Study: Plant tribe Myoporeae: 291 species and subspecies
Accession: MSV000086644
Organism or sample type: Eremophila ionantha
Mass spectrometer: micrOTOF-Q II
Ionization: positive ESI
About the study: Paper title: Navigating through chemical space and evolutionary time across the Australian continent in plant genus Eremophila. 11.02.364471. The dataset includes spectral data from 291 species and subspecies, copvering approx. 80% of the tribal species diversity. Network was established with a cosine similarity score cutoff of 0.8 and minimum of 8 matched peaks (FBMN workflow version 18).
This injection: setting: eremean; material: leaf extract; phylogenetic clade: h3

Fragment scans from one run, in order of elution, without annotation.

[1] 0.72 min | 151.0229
66.0181	282
67.0198	45
68.0161	39
68.9815	999
69.9828	97
70.9790	139
82.0132	149
83.0138	36
86.9922	254
87.9947	48
88.9912	24
96.9878	145
97.9921	26
100.0255	30
105.0009	35
110.0086	491
111.0098	83
112.0095	48
124.9831	21
128.0177	227
129.0195	33
130.0203	22
146.0278	26
146.0488	27

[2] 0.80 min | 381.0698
156.0323	51
192.0395	62
201.0575	114
202.0583	999
203.0529	83
205.0724	59
215.1344	60
293.0950	77
355.0686	47
381.0748	92

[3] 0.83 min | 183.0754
61.0258	51
69.0327	999
71.0517	55
73.0264	72
81.0330	100
83.0490	250
85.0280	238
86.0976	54
87.0446	89
99.0464	105
103.0377	100
111.0437	101
112.0511	55
122.0619	64
138.0559	54
140.0806	59
164.0661	47

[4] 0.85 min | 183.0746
69.0328	999
71.0473	87
73.0262	64
81.0332	58
83.0490	300
85.0275	323
87.0420	95
91.0529	45
99.0439	80
123.0693	60
138.0564	59
143.1006	61

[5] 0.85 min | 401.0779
202.0633	67
205.0671	999
206.0690	85
219.0432	255
219.0799	101
220.0780	69
265.0753	53

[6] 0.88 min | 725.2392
85.0274	28
97.0287	26
119.0499	41
123.0431	94
137.0570	35
145.0521	78
147.0436	32
163.0576	49
165.0547	489
166.0584	62
183.0653	999
184.0694	112
199.0648	23
201.0747	86
267.0842	92
309.1068	50
327.1132	35
345.1266	43
347.1133	44
365.1115	81

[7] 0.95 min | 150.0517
77.0380	169
79.0522	41
91.0538	60
95.0503	32
103.0549	999
104.0552	193
107.0415	39
131.0459	125

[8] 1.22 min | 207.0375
68.9976	816
69.9983	55
85.0416	52
87.0067	128
101.0233	541
111.0082	999
112.0108	91
115.0028	112
125.0259	53
129.0165	267
139.0028	673
140.0067	103
143.0334	68

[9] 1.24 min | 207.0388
68.9972	831
87.0070	63
99.0514	52
101.0228	511
111.0076	999
112.0084	89
113.0148	47
115.0618	54
125.0217	46
129.0194	174
139.0017	766
140.0093	49
143.0289	150

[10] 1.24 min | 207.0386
68.9963	696
87.0118	78
101.0232	607
111.0076	999
112.0115	94
119.0373	80
125.0248	90
129.0177	208
139.0031	915
140.0060	75
143.0313	108
157.0103	54

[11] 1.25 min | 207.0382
68.9960	525
87.0085	115
101.0230	344
111.0076	999
112.0078	61
119.0292	66
121.0624	51
125.0226	68
129.0219	195
139.0018	901
143.0387	156

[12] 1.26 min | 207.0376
68.9976	517
71.0480	48
87.0061	83
101.0230	353
111.0072	999
112.0116	50
113.0085	82
129.0222	73
139.0034	887
143.0369	166
157.0146	45

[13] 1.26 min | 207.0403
63.0070	48
68.9973	589
70.0015	58
87.0081	103
101.0230	310
111.0071	999
112.0108	72
115.0068	55
129.0166	105
139.0040	665
140.0032	84
143.0314	116

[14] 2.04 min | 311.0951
61.0302	24
69.0324	144
69.0691	57
71.0461	25
73.0700	44
81.0355	26
85.0286	227
87.0425	25
97.0329	50
97.0655	80
100.0783	31
103.0546	411
104.0563	57
115.0736	63
127.0388	57
131.0484	999
132.0528	99
133.0875	29
145.0520	45
147.0405	23
149.0592	627
150.0598	53
163.0503	24

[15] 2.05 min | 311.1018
69.0350	50
69.0696	38
73.0279	23
81.0316	36
85.0288	138
91.0402	22
97.0349	39
97.0642	82
103.0540	338
104.0597	22
109.0355	32
115.0775	90
127.0384	36
131.0491	999
132.0513	82
145.0452	22
149.0594	544
150.0612	39

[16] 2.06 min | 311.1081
61.0294	20
69.0321	39
69.0710	28
85.0284	235
86.0310	22
87.0440	32
97.0291	43
97.0641	95
103.0545	279
104.0638	22
115.0732	53
127.0410	51
131.0487	999
132.0515	69
149.0597	407
150.0635	84

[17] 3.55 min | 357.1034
81.0355	30
99.0426	23
109.0309	27
127.0565	21
145.0263	184
146.0246	26
177.0551	999
178.0567	123
194.0600	33
195.0641	83
321.1021	20

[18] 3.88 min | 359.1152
69.0314	27
89.0375	26
123.0448	142
124.0449	25
145.0275	225
146.0305	47
177.0554	999
178.0561	180

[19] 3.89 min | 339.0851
81.0347	57
85.0311	38
109.0275	57
117.0364	69
145.0287	368
146.0257	56
149.0699	40
177.0533	999
178.0562	108
179.0793	39

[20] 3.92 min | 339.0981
81.0347	46
85.0260	47
89.0468	45
97.0382	41
99.0478	49
109.0265	46
127.0461	45
145.0286	303
177.0539	999
178.0564	169

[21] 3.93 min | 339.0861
69.0305	67
81.0352	108
85.0278	87
109.0293	87
117.0385	78
127.0712	55
145.0311	442
146.0398	99
177.0542	999
178.0607	194
179.0691	82

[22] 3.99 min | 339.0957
69.0331	48
81.0347	67
85.0281	67
89.0386	74
109.0264	64
117.0367	41
127.0427	46
145.0296	334
146.0303	47
147.0471	29
177.0536	999
178.0595	167
321.1006	51

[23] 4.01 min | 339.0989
69.0325	43
73.0272	26
81.0322	67
85.0286	31
89.0387	24
109.0277	58
117.0327	37
127.0359	28
143.0804	27
145.0297	284
146.0297	54
149.0612	31
177.0550	999
178.0574	210

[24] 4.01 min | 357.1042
81.0326	21
109.0285	21
145.0286	186
177.0545	999
178.0571	112
321.1045	25

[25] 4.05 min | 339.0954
69.0334	26
81.0327	64
82.0388	20
85.0264	42
89.0364	25
97.0274	22
99.0453	26
109.0340	73
117.0350	31
127.0390	28
145.0285	313
146.0291	28
177.0541	999
178.0609	116
231.1387	24
321.1084	21
322.0870	21

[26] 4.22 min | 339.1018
85.0257	139
109.0297	82
127.0393	95
145.0334	202
146.0309	93
153.0562	54
163.0424	76
177.0555	999
178.0575	61

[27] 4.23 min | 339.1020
69.0362	70
81.0313	55
97.0296	50
97.0504	52
99.0428	102
109.0259	66
117.0282	59
127.0423	70
145.0297	285
147.0410	54
177.0551	999
178.0601	115
194.0501	44

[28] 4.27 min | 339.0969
97.0257	70
99.0443	42
109.0283	75
117.0339	54
127.0376	87
145.0268	282
177.0560	999
178.0577	150

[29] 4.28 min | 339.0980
69.0321	63
81.0337	64
97.0276	51
99.0425	44
109.0299	71
117.0332	39
127.0414	102
145.0317	178
146.0297	34
161.0840	35
177.0560	999
178.0757	102
249.0770	44
286.0697	38

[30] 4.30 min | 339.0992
69.0342	44
81.0363	55
85.0283	55
99.0436	100
109.0275	79
145.0255	261
149.0590	50
177.0558	999
178.0611	116
196.0828	51
263.1430	45
321.0972	50

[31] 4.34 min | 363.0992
91.0547	82
107.0510	150
108.0574	55
109.0654	57
119.0542	86
137.0589	96
145.0266	55
147.0436	62
163.0396	999
164.0443	140
165.0497	97
167.1070	54
183.0628	57

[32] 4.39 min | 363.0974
79.0544	62
81.0703	56
91.0560	100
95.0510	37
97.0242	36
107.0512	176
109.0671	37
119.0494	63
136.0489	52
137.0581	76
145.0498	39
153.0557	55
163.0389	999
164.0393	45
165.0546	52
169.1214	36
177.0547	37
181.0502	43
185.1242	46
189.0910	37

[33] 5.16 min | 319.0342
123.0837	45
135.0469	124
137.0252	70
137.0918	45
138.9994	165
157.0439	57
255.0384	121
257.0468	100
273.0408	999
274.0441	177
275.0741	54
301.0339	306
302.0338	83

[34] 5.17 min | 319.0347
109.1029	32
135.0481	96
137.0219	61
138.9989	186
231.0704	34
245.0385	40
251.0309	34
255.0262	107
255.0631	47
257.0478	66
273.0399	999
273.1210	47
274.0423	195
275.0476	48
301.0351	282
302.0333	80

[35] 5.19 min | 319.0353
68.9960	82
135.0453	71
137.0210	31
139.0045	106
173.0885	31
202.0596	27
245.0448	71
255.0307	99
256.0227	38
257.0389	56
257.0766	32
258.0644	33
273.0407	999
273.1808	28
274.0403	85
275.0477	31
301.0364	285
302.0422	30

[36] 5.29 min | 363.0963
91.0495	60
93.0681	42
93.0860	45
103.0535	39
121.1006	270
123.1145	50
139.1134	47
145.0261	99
149.1139	44
163.0394	999
163.1288	39
164.0382	52
167.1098	102
183.0704	90

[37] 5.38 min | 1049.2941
91.0558	30
121.0341	24
128.1091	21
147.0386	38
163.0398	999
164.0391	119
165.0507	61
166.0620	33
181.0496	54
183.0650	477
184.0708	57
325.0902	84
327.0962	88
328.0847	25
345.0977	227
346.1021	72
363.1063	604
364.1166	109
479.3131	23
507.1501	114
508.1427	24
509.1659	41
525.1826	71
689.2215	21
690.2477	20
869.1837	24

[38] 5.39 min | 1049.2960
163.0391	999
164.0430	117
165.0600	90
181.0480	61
183.0665	381
184.0720	43
238.1192	21
325.0907	59
327.0861	122
328.0905	21
345.0977	183
346.0982	40
363.1063	443
364.1118	103
471.1197	21
489.1434	29
490.1460	23
507.1513	82
508.1589	56
525.1689	43
525.2551	24
689.1937	31
869.2328	28

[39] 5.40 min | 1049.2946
163.0397	999
163.1345	25
164.0433	84
165.0548	87
181.0543	39
183.0661	568
184.0713	46
309.0951	31
325.0927	62
327.0864	105
345.0984	239
346.1016	43
363.1095	673
364.1084	135
471.1274	23
472.1353	21
489.1504	38
507.1612	94
508.1626	53
525.1531	55
669.1633	21
833.2140	20
869.2296	26

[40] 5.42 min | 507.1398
62.0266	43
85.0237	69
91.0547	66
120.1093	49
127.0379	46
135.0404	38
137.0592	52
138.0592	49
147.0412	42
163.0379	999
164.0408	161
165.0511	141
173.0383	40
181.0450	52
185.0681	39
191.0416	40
310.0766	37
325.2535	37
327.1134	45
327.1556	44
345.1008	37

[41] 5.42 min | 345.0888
69.0335	55
79.0546	58
81.0670	51
91.0536	156
109.0680	66
119.0486	74
135.0411	136
137.0567	96
145.0242	144
163.0400	999
164.0419	94
164.0740	51
165.0506	64
187.0376	53

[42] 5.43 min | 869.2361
145.0372	77
147.0381	77
163.0394	999
164.0432	84
165.0483	69
181.0495	50
183.0628	90
291.0864	64
309.0937	50
327.0892	176
345.0947	107
346.0900	74
363.1140	54
397.1288	64
405.2094	49
471.1396	75
489.1400	47
490.1303	81
749.4579	53
851.2195	47
852.2349	48
869.2469	91

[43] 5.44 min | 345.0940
81.0691	103
89.0397	96
91.0623	114
109.0665	101
119.0505	172
135.0457	106
145.0327	77
147.0449	54
163.0392	999
164.0432	98
165.0551	148

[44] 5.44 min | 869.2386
147.0426	67
163.0399	999
164.0441	166
165.0547	135
181.0431	57
183.0620	106
255.0770	51
271.0579	59
309.1109	46
327.0833	109
345.1068	235
346.0987	95
364.1551	48
471.1212	79
489.1364	48
507.1643	114
669.1584	45
853.3047	49
869.2402	114

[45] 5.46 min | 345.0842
81.0752	69
91.0545	136
95.0511	57
109.0643	68
119.0490	195
119.0905	42
135.0434	75
145.0296	88
147.0404	44
163.0388	999
164.0457	41
165.0518	87

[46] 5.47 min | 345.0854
81.0365	48
81.0668	49
91.0545	182
109.0627	112
119.0480	243
135.0459	74
137.0580	68
145.0286	72
147.0395	106
163.0388	999
164.0419	120
165.0522	202
281.1138	42

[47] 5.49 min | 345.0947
71.0097	72
79.0537	56
81.0690	127
81.0875	81
91.0546	109
109.0653	67
117.0370	82
119.0486	259
135.0444	78
137.0586	52
145.0276	129
163.0405	999
164.0432	161
165.0550	63

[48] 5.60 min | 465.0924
85.0270	103
97.0287	25
99.0420	25
127.0391	29
145.0498	43
303.0493	999
304.0531	151
305.0604	21

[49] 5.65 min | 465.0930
85.0284	104
97.0265	31
127.0396	62
145.0494	39
303.0499	999
304.0509	155
305.0506	23

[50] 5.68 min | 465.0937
69.0334	25
85.0278	122
97.0279	41
127.0382	47
145.0511	32
303.0493	999
304.0529	155
305.0581	27

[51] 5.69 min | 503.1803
137.0594	999
138.0642	85
161.0570	242
172.0505	45
173.0870	51
175.0764	232
175.1461	50
176.0844	95
177.0562	61
185.0585	52
187.0714	115
199.0737	68
205.1310	45
251.1058	72
251.1472	54
279.1035	178
291.1200	63
295.1301	87
311.1270	542
312.1303	146
313.1302	82
323.1275	182
